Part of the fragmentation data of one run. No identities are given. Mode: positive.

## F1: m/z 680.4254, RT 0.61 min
40-100%:
680.421	680.432
10-40%:
663.384	671.905	671.923	672.403

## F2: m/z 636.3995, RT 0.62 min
40-100%:
636.396	636.403
10-40%:
627.902	628.373
0-10%:
133.081

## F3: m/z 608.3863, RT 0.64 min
40-100%:
608.379	608.389
0-10%:
133.086	133.094	521.196	523.117	523.802	545.243	545.913	546.828	546.927	547.016	593.903	601.422	605.966

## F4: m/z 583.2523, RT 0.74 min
40-100%:
583.247	583.257
10-40%:
299.135	299.142
0-10%:
299.128

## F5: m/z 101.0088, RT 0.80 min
40-100%:
59.061	59.069	101.007
10-40%:
56.019	57.057	57.080	59.052	60.051	60.058	82.997	83.091

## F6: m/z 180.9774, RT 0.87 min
40-100%:
98.972	98.975	98.978	140.001	180.976
10-40%:
98.982	139.996	140.008
0-10%:
54.995	121.097

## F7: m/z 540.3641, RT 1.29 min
40-100%:
540.361	540.368
0-10%:
184.074

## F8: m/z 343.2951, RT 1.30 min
40-100%:
240.226	240.231	240.235	343.296
10-40%:
240.244
0-10%:
59.064	163.077

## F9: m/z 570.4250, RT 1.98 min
40-100%:
570.426	570.433
10-40%:
227.199	553.379

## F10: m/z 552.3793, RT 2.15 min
40-100%:
494.321	494.331	552.379
10-40%:
494.309	552.372
0-10%:
184.076

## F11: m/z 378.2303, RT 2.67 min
40-100%:
319.188	319.195	319.200	378.232
0-10%:
59.065

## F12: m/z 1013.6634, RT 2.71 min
40-100%:
1013.649	1013.658	1013.672
0-10%:
168.954

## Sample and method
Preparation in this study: Plasma lipid extraction; UPLC (ACQUITY H-Class) coupled to TripleTOF 5600 mass spectrometer.
Run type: pooled QC
Dataset: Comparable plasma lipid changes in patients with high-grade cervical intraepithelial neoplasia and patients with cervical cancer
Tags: Cervical cancer, Lipid metabolism
Accession: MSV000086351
